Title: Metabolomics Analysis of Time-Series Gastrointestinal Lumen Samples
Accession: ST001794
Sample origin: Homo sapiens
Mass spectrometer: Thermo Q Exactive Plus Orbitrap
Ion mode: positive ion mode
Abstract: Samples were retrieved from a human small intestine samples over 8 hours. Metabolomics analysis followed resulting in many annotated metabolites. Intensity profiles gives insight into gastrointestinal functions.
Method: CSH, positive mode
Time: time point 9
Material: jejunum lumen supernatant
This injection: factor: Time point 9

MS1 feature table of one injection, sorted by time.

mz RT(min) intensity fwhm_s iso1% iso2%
314.172 0.39 4.0e5 1 - -
132.077 0.39 3.4e5 2 - -
166.073 0.39 2.8e5 3 - -
464.285 0.39 2.6e5 2 - -
360.152 0.39 2.3e5 2 - -
517.333 0.39 1.9e5 2 - -
392.133 0.39 1.7e5 2 - -
214.068 0.39 1.2e5 6 - -
296.171 0.40 5.8e5 2 - -
291.096 0.40 5.0e5 2 - -
381.199 0.40 2.4e5 2 - -
279.144 0.40 2.3e5 2 - -
189.074 0.40 2.2e5 2 - -
139.050 0.40 1.3e5 2 - -
412.211 0.40 1.2e5 3 - -
139.124 0.41 5.3e5 11 - -
388.256 0.41 3.4e5 5 - -
158.965 0.41 3.4e5 1 - -
218.152 0.41 3.1e5 2 - -
182.082 0.41 2.9e5 3 - -
140.069 0.41 2.8e5 2 - -
144.103 0.41 2.5e5 3 - -
293.160 0.41 2.5e5 4 - -
258.111 0.41 2.4e5 3 - -
231.085 0.41 2.3e5 2 - -
187.108 0.41 2.1e5 2 - -
294.940 0.41 2.0e5 2 - -
204.124 0.41 2.0e5 2 - -
205.098 0.41 1.7e5 3 - -
176.067 0.41 1.7e5 1 - -
420.887 0.41 1.6e5 2 - -
282.121 0.41 1.6e5 1 - -
171.114 0.41 1.6e5 2 - -
150.113 0.41 1.5e5 2 - -
157.098 0.41 1.4e5 1 - -
268.165 0.41 1.4e5 3 - -
220.168 0.41 1.3e5 3 - -
488.875 0.41 1.3e5 2 - -
275.112 0.41 1.3e5 2 - -
302.142 0.41 1.2e5 3 - -
